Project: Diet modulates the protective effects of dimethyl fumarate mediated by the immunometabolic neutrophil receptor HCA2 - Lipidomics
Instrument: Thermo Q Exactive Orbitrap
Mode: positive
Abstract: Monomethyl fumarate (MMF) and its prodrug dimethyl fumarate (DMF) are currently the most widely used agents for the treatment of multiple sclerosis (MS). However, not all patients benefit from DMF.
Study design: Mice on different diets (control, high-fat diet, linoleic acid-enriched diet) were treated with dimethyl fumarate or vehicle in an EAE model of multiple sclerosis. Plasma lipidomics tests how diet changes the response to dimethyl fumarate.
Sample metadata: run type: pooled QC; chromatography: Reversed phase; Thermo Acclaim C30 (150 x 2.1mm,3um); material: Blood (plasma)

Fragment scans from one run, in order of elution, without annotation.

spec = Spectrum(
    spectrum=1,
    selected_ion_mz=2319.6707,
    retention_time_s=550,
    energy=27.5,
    mz_values=np.array([184.073, 198.089, 249.222, 379.620, 478.333, 575.505, 597.482, 598.495, 616.161, 621.489, 721.478, 722.485, 738.003, 780.556, 781.559, 2074.123, 2133.869, 2271.447]),
    intensity_values=np.array([47.1, 31.4, 13.5, 16.9, 23.4, 23.0, 95.9, 27.3, 15.4, 26.3, 62.9, 26.3, 14.5, 100.0, 23.3, 23.4, 19.1, 21.1])
)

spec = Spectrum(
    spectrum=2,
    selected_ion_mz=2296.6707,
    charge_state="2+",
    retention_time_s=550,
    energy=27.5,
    mz_values=np.array([575.505, 576.509, 597.487, 598.491, 721.480, 722.483, 772.585, 780.553, 781.556, 1538.117, 1539.120]),
    intensity_values=np.array([12.3, 2.2, 61.2, 11.8, 55.1, 10.9, 4.1, 100.0, 24.2, 9.6, 5.3])
)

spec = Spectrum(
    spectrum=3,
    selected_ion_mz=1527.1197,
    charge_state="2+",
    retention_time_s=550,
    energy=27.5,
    mz_values=np.array([478.331, 502.331, 503.334, 575.504, 576.505, 597.487, 598.490, 721.481, 722.484, 758.571, 759.574, 780.552, 781.555, 1020.224, 1020.723, 1037.782, 1148.833, 1149.332]),
    intensity_values=np.array([44.9, 100.0, 26.7, 25.9, 12.6, 78.7, 25.9, 65.3, 31.6, 41.3, 26.8, 95.1, 46.1, 8.9, 9.2, 8.3, 32.6, 15.0])
)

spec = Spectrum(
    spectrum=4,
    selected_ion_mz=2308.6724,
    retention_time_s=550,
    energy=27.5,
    mz_values=np.array([184.074, 198.089, 575.504, 597.486, 597.580, 598.490, 599.494, 621.487, 623.505, 721.479, 722.486, 745.487, 747.502, 780.553, 781.559, 804.552, 997.787, 1936.704]),
    intensity_values=np.array([12.9, 17.0, 25.6, 100.0, 5.4, 23.0, 5.5, 15.9, 8.4, 62.9, 13.8, 7.8, 8.0, 82.4, 22.2, 10.0, 4.0, 4.1])
)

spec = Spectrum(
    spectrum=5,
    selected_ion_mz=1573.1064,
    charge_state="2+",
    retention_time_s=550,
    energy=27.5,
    mz_values=np.array([465.241, 508.064, 575.506, 576.513, 597.487, 598.490, 670.571, 688.524, 721.480, 722.485, 723.490, 780.553, 781.556, 782.558, 1193.834, 1538.112, 1539.095, 1597.793]),
    intensity_values=np.array([3.1, 2.8, 18.8, 6.0, 76.4, 32.4, 2.2, 2.2, 68.6, 24.4, 3.8, 100.0, 50.1, 7.1, 2.6, 5.4, 5.5, 2.5])
)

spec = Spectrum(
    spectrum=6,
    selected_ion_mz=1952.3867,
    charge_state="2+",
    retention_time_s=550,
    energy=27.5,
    mz_values=np.array([465.243, 575.505, 576.511, 597.487, 598.491, 599.497, 721.479, 722.484, 723.494, 772.594, 780.554, 781.557, 782.560, 1538.110, 1539.117, 1540.120]),
    intensity_values=np.array([2.2, 13.3, 4.9, 68.8, 24.0, 2.5, 53.5, 23.1, 3.7, 2.4, 100.0, 50.1, 7.9, 7.5, 6.1, 3.1])
)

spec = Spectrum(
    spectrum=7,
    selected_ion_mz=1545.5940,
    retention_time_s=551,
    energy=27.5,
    mz_values=np.array([125.000, 184.074, 185.077, 186.078, 198.090, 502.332]),
    intensity_values=np.array([3.0, 100.0, 16.3, 6.3, 2.3, 2.1])
)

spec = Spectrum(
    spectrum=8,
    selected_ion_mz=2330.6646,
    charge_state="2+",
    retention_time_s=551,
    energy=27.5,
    mz_values=np.array([519.805, 575.504, 597.486, 598.494, 721.480, 722.492, 748.244, 780.553, 781.557, 870.533, 1538.109, 1539.131, 2880.717, 4230.688]),
    intensity_values=np.array([4.8, 9.1, 52.6, 16.0, 50.5, 18.1, 4.7, 100.0, 36.2, 5.1, 13.3, 9.5, 6.4, 6.5])
)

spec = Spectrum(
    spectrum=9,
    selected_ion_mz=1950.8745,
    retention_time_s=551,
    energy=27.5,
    mz_values=np.array([146.982, 184.074, 198.089, 218.450, 279.127, 328.689, 507.921, 572.930, 575.507, 597.485, 598.491, 680.304, 721.479, 722.490, 780.554, 781.559, 1651.192, 1826.643]),
    intensity_values=np.array([42.9, 15.1, 12.6, 4.9, 5.4, 5.5, 7.0, 6.8, 24.2, 100.0, 16.9, 7.0, 63.5, 12.2, 77.8, 14.2, 7.7, 7.6])
)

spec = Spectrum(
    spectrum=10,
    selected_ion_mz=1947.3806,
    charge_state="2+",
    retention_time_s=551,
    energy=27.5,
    mz_values=np.array([575.507, 576.509, 577.508, 597.487, 598.492, 623.503, 624.510, 721.480, 722.490, 747.495, 780.553, 781.558, 782.562, 806.568, 807.575, 1184.624, 1538.078, 1863.937]),
    intensity_values=np.array([15.7, 7.0, 5.5, 66.2, 26.7, 11.9, 6.2, 58.3, 24.5, 6.9, 100.0, 45.8, 13.2, 8.7, 7.3, 5.2, 5.3, 5.2])
)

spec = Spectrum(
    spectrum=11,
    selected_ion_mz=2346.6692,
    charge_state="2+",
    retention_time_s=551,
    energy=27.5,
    mz_values=np.array([575.506, 597.485, 598.487, 623.504, 624.508, 721.479, 722.485, 780.555, 781.559, 782.556, 804.556, 806.572, 1389.505, 1543.821, 2679.826, 2847.144, 3579.847, 3856.362]),
    intensity_values=np.array([12.0, 60.1, 35.4, 11.4, 8.3, 51.4, 22.7, 100.0, 39.6, 12.1, 8.8, 20.1, 9.2, 8.1, 9.4, 11.2, 10.1, 11.2])
)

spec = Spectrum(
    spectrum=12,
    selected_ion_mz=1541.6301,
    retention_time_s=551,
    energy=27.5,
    mz_values=np.array([125.000, 146.982, 184.074, 185.077, 198.090, 597.487, 598.490]),
    intensity_values=np.array([3.6, 3.9, 100.0, 3.1, 2.6, 2.3, 2.5])
)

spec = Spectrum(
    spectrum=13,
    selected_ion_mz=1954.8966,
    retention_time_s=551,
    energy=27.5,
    mz_values=np.array([146.982, 184.073, 198.089, 502.333, 575.504, 597.489, 598.494, 599.500, 621.491, 647.499, 721.482, 722.483, 747.496, 780.554, 781.565, 782.569, 806.568, 1642.373]),
    intensity_values=np.array([81.8, 24.2, 24.8, 16.9, 29.5, 100.0, 43.6, 22.9, 18.0, 21.0, 58.9, 16.8, 16.6, 67.3, 23.4, 14.3, 18.6, 12.7])
)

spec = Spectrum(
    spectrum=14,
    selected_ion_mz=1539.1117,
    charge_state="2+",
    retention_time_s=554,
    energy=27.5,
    mz_values=np.array([465.239, 575.505, 576.509, 597.487, 598.491, 599.494, 721.480, 722.483, 780.554, 781.557, 782.558, 1539.105]),
    intensity_values=np.array([3.2, 20.9, 10.1, 91.4, 46.1, 2.2, 72.4, 41.8, 100.0, 63.5, 2.2, 3.2])
)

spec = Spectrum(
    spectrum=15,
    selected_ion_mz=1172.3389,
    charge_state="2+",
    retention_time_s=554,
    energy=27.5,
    mz_values=np.array([198.089, 465.239, 575.505, 576.510, 597.487, 598.490, 601.521, 602.521, 623.502, 624.506, 721.480, 722.483, 747.496, 748.499, 780.553, 781.556, 806.570, 807.571]),
    intensity_values=np.array([4.0, 5.2, 23.7, 7.5, 100.0, 28.5, 11.7, 4.1, 48.0, 16.3, 60.2, 18.6, 26.9, 11.3, 66.5, 27.3, 33.9, 12.2])
)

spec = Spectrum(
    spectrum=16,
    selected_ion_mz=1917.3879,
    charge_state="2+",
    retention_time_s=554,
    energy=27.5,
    mz_values=np.array([575.505, 597.487, 598.490, 721.480, 722.484, 772.592, 780.554, 781.556, 1538.115, 1539.122, 1723.464, 1825.682, 2392.537, 3040.077]),
    intensity_values=np.array([14.2, 70.2, 9.6, 55.6, 8.3, 2.4, 100.0, 15.6, 8.1, 3.4, 2.4, 2.0, 2.1, 2.8])
)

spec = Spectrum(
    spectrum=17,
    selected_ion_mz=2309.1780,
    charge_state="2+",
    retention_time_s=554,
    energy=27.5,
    mz_values=np.array([575.506, 576.505, 597.487, 598.491, 621.487, 623.503, 721.481, 722.488, 747.498, 772.589, 780.554, 781.559, 806.569, 1087.721, 1285.881, 1538.124, 1539.103, 2016.894]),
    intensity_values=np.array([12.3, 3.1, 55.7, 9.7, 3.2, 6.5, 50.9, 11.1, 9.6, 5.3, 100.0, 21.9, 13.6, 3.7, 3.9, 10.0, 4.8, 4.3])
)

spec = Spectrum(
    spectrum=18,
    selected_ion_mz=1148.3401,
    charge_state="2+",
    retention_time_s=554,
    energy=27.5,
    mz_values=np.array([171.345, 184.073, 211.242, 304.574, 502.333, 575.500, 597.487, 598.485, 721.481, 722.492, 758.564, 780.549]),
    intensity_values=np.array([9.1, 100.0, 9.3, 11.4, 17.9, 15.1, 24.5, 17.5, 17.4, 16.9, 17.5, 15.6])
)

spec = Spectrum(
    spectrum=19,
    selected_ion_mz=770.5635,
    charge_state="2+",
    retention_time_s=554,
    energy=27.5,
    mz_values=np.array([125.000, 184.074]),
    intensity_values=np.array([2.8, 100.0])
)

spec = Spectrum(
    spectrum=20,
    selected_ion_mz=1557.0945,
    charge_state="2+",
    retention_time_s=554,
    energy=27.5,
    mz_values=np.array([306.146, 412.928, 421.299, 478.332, 502.333, 503.337, 507.976, 575.504, 597.487, 598.494, 599.493, 600.199, 721.483, 747.502, 758.580, 780.553, 781.561, 806.571]),
    intensity_values=np.array([18.7, 19.7, 19.5, 36.2, 60.0, 27.6, 29.4, 44.4, 100.0, 61.1, 32.7, 23.2, 69.0, 27.5, 26.9, 84.0, 66.2, 45.7])
)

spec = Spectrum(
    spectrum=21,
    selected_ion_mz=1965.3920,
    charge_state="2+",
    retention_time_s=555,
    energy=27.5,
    mz_values=np.array([575.504, 576.513, 597.488, 598.491, 601.527, 623.503, 624.510, 721.481, 722.483, 723.490, 747.500, 748.507, 780.553, 781.555, 782.564, 806.567, 807.576, 1538.082]),
    intensity_values=np.array([12.0, 6.8, 61.6, 28.1, 4.9, 19.1, 5.6, 56.0, 23.8, 7.0, 14.5, 4.9, 100.0, 44.3, 10.1, 27.0, 10.1, 5.1])
)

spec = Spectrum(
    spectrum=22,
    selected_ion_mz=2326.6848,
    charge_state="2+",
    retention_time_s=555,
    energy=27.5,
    mz_values=np.array([575.505, 597.486, 598.488, 599.493, 623.508, 624.509, 721.482, 722.486, 723.488, 747.496, 780.553, 781.556, 782.562, 784.591, 806.569, 807.571, 3795.265, 4133.329]),
    intensity_values=np.array([9.1, 63.7, 28.4, 6.6, 14.3, 15.1, 47.6, 32.0, 7.5, 23.1, 100.0, 55.1, 19.2, 12.3, 26.3, 20.2, 8.5, 8.5])
)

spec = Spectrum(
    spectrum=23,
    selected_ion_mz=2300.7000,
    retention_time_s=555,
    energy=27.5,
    mz_values=np.array([184.074, 198.090, 407.115, 454.415, 525.087, 597.490, 598.496, 721.481, 722.484, 723.485, 758.573, 772.585, 780.550, 781.555, 782.565, 1402.893, 1736.791, 2226.848]),
    intensity_values=np.array([100.0, 4.0, 2.6, 2.6, 2.5, 9.4, 7.0, 5.3, 5.4, 3.8, 7.3, 3.0, 10.7, 6.8, 2.8, 3.3, 3.1, 3.9])
)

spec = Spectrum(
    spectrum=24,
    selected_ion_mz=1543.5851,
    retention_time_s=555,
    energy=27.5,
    mz_values=np.array([125.000, 184.074, 185.077]),
    intensity_values=np.array([3.3, 100.0, 6.4])
)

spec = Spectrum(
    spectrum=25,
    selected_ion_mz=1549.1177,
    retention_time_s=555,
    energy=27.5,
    mz_values=np.array([126.715, 146.982, 154.031, 175.564, 184.074, 185.077, 185.461, 217.922, 333.001, 502.332, 575.511, 597.486, 623.512, 721.479, 773.340, 780.557, 806.587, 990.068]),
    intensity_values=np.array([3.4, 38.2, 3.6, 4.3, 100.0, 8.3, 4.2, 5.0, 5.7, 10.1, 17.5, 56.8, 7.0, 31.7, 6.3, 21.1, 7.1, 7.0])
)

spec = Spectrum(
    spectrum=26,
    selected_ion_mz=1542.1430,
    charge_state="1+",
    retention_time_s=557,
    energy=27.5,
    mz_values=np.array([125.000, 184.074]),
    intensity_values=np.array([3.4, 100.0])
)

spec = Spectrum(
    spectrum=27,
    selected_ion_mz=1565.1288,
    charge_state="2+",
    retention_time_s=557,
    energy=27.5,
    mz_values=np.array([465.239, 575.505, 576.508, 597.487, 598.490, 601.521, 602.523, 623.503, 624.506, 721.480, 722.482, 747.496, 748.497, 780.553, 781.557, 806.570, 807.573, 1565.125]),
    intensity_values=np.array([7.4, 20.0, 11.5, 97.9, 52.9, 19.0, 12.9, 95.6, 51.6, 70.6, 39.0, 71.0, 40.2, 100.0, 64.9, 88.5, 63.2, 6.6])
)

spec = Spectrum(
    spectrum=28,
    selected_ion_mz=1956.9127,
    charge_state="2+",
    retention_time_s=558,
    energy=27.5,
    mz_values=np.array([465.242, 575.504, 597.487, 598.487, 601.523, 623.503, 624.505, 721.479, 722.480, 747.496, 748.493, 780.553, 781.554, 782.567, 805.554, 806.569, 807.573, 808.578]),
    intensity_values=np.array([6.0, 14.4, 57.5, 19.0, 11.5, 82.8, 21.1, 55.8, 15.1, 57.2, 17.9, 77.6, 32.3, 7.3, 7.3, 100.0, 31.3, 5.7])
)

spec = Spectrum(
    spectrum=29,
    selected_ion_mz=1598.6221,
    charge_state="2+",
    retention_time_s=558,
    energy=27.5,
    mz_values=np.array([575.503, 597.489, 598.491, 601.520, 623.503, 624.508, 627.389, 708.292, 721.481, 722.489, 747.495, 748.499, 780.553, 781.557, 806.570, 807.575, 1239.024, 1564.144]),
    intensity_values=np.array([19.3, 76.6, 21.0, 11.2, 81.5, 27.5, 8.1, 9.2, 58.8, 17.8, 61.0, 24.1, 100.0, 33.4, 91.7, 29.2, 9.9, 9.5])
)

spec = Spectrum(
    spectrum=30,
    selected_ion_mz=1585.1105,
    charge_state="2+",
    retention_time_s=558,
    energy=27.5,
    mz_values=np.array([575.505, 597.489, 598.493, 623.504, 624.506, 721.481, 722.480, 747.492, 748.494, 780.556, 781.557, 782.562, 785.281, 806.572, 807.576, 978.492, 1071.103, 1506.147]),
    intensity_values=np.array([18.8, 73.1, 18.9, 29.1, 14.5, 76.1, 24.4, 25.6, 6.8, 100.0, 46.6, 11.5, 6.6, 40.9, 14.8, 6.4, 6.8, 6.5])
)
